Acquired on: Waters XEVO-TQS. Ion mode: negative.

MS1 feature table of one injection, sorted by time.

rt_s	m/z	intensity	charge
356	197.180	1.5e6	-
356	241.098	1.5e6	-
356	498.951	1.4e6	-
356	146.795	1.4e6	-
356	76.753	8.4e5	-
356	160.688	6.9e5	-
358	173.300	1.7e6	-
358	155.054	1.5e6	-
358	499.143	1.4e6	-
358	293.273	1.2e6	-
361	136.680	1.6e6	-
361	77.073	1.3e6	-
361	479.363	1.2e6	-
361	135.847	9.2e5	-
361	141.417	8.9e5	-
361	477.699	8.8e5	-
361	284.118	8.5e5	-
361	184.824	8.4e5	-
364	477.763	1.4e6	-
364	292.697	1.2e6	-
364	256.014	1.1e6	-
364	264.721	1.1e6	-
364	92.952	1.0e6	-
364	478.787	9.7e5	-
364	266.705	9.1e5	-
364	268.754	8.7e5	-
364	76.945	8.7e5	-
366	283.734	1.1e6	-
369	117.217	1.6e6	-
369	256.398	1.5e6	-
369	208.896	1.3e6	-
369	451.454	1.1e6	-
369	127.909	1.1e6	-
372	168.947	1.5e6	-
372	451.134	1.4e6	-
372	168.627	1.4e6	-
372	59.402	1.4e6	-
372	114.720	1.3e6	-
372	137.320	1.2e6	-
372	88.790	1.1e6	-
372	232.455	7.0e5	-
374	216.578	1.7e6	-
374	180.343	1.6e6	-
374	208.768	1.5e6	-
374	208.704	1.0e6	-
374	136.104	7.4e5	-
377	137.960	1.4e6	-
377	252.941	9.8e5	-
377	128.101	7.5e5	-
379	121.314	1.5e6	-
379	168.883	1.5e6	-
379	451.006	1.4e6	-
379	265.041	1.4e6	-
379	498.567	1.3e6	-
379	127.845	1.3e6	-
379	95.320	1.2e6	-
379	498.823	9.1e5	-
382	477.827	1.6e6	-
382	195.132	1.3e6	-
382	478.851	7.7e5	-
385	156.911	1.4e6	-
387	180.279	1.5e6	-
387	146.859	1.4e6	-
387	256.462	1.4e6	-
387	114.528	1.3e6	-
387	116.640	1.1e6	-
387	197.244	8.9e5	-
390	450.942	1.5e6	-
390	477.955	1.4e6	-
390	241.098	1.3e6	-
390	156.975	1.3e6	-
390	77.073	1.1e6	-
390	250.957	9.0e5	-
393	136.616	1.5e6	-
393	269.202	1.4e6	-
395	340.965	1.5e6	-
395	196.604	1.3e6	-
395	477.699	1.1e6	-
395	340.709	9.5e5	-
395	123.875	7.6e5	-
398	451.070	1.6e6	-
398	154.478	1.6e6	-
398	136.808	1.6e6	-
398	168.755	1.4e6	-
398	136.040	1.2e6	-
398	140.521	1.0e6	-
398	168.563	8.9e5	-
401	255.886	1.6e6	-
401	265.233	1.5e6	-
401	136.552	1.3e6	-
401	366.955	1.1e6	-
401	92.952	1.0e6	-
401	76.817	7.5e5	-
403	154.990	1.6e6	-
403	478.659	1.6e6	-
403	233.160	1.6e6	-
403	232.519	1.4e6	-
403	450.878	1.2e6	-
403	168.691	1.2e6	-
406	154.862	1.6e6	-
406	137.256	1.4e6	-
406	165.938	1.0e6	-
406	498.951	8.9e5	-
406	292.889	8.7e5	-
406	156.719	7.7e5	-
411	169.075	1.6e6	-
411	93.080	1.6e6	-
411	197.308	1.6e6	-
411	256.078	1.5e6	-
411	253.069	1.1e6	-
411	498.375	8.9e5	-
414	478.723	1.7e6	-
414	169.139	9.1e5	-
416	200.637	1.4e6	-
416	240.842	1.1e6	-
416	180.343	1.1e6	-
419	450.750	1.4e6	-
419	197.180	1.4e6	-
419	286.871	1.1e6	-
419	127.845	1.1e6	-
422	478.595	1.3e6	-
422	127.973	1.3e6	-
424	314.014	1.6e6	-
424	140.585	1.2e6	-
427	201.150	1.4e6	-
427	250.701	1.0e6	-
430	240.906	1.6e6	-
430	117.217	1.4e6	-
430	293.017	1.2e6	-
430	179.575	1.2e6	-
430	168.883	9.8e5	-
432	240.778	1.6e6	-
432	141.353	1.2e6	-
432	239.113	1.2e6	-
435	200.958	1.2e6	-
435	234.760	1.1e6	-
435	184.696	7.5e5	-
435	135.975	7.3e5	-
437	128.037	1.6e6	-
437	283.670	1.1e6	-
437	120.610	1.1e6	-
437	238.601	1.1e6	-
437	200.573	1.1e6	-
440	255.950	1.6e6	-
440	208.640	1.5e6	-
440	120.674	1.4e6	-
440	200.894	1.3e6	-
440	293.145	1.2e6	-
440	136.680	1.2e6	-
440	240.522	1.1e6	-
440	200.701	1.1e6	-
440	237.705	9.1e5	-
440	236.681	7.3e5	-
440	166.130	7.1e5	-
443	238.857	1.5e6	-
443	200.765	1.3e6	-
443	96.473	1.1e6	-
443	292.953	1.0e6	-
443	292.633	1.0e6	-
443	253.133	9.9e5	-
443	169.139	9.6e5	-
443	88.854	8.2e5	-
445	241.226	1.6e6	-
445	292.889	1.4e6	-
445	150.509	1.3e6	-
445	160.880	1.2e6	-
445	264.593	1.0e6	-
445	235.016	9.4e5	-
448	293.209	1.5e6	-
448	195.132	1.5e6	-
448	194.427	1.4e6	-
448	498.631	1.2e6	-
448	179.895	1.2e6	-
448	209.216	1.1e6	-
448	196.604	1.1e6	-
451	498.823	1.5e6	-
451	155.246	1.3e6	-
451	313.502	1.3e6	-
451	251.085	1.1e6	-
451	478.019	7.9e5	-
453	117.153	1.5e6	-
453	293.017	1.3e6	-
453	157.167	9.7e5	-
453	265.361	8.0e5	-
456	132.838	7.5e5	-
459	185.080	1.7e6	-
459	169.075	1.5e6	-
459	118.561	1.4e6	-
459	197.308	1.4e6	-
459	111.006	1.3e6	-
459	227.014	9.6e5	-
461	114.592	1.1e6	-
461	250.893	9.1e5	-
461	238.985	9.0e5	-
464	216.450	1.6e6	-
464	208.512	1.4e6	-
464	201.214	1.3e6	-
464	256.911	1.1e6	-
464	227.142	8.9e5	-
466	264.785	1.4e6	-
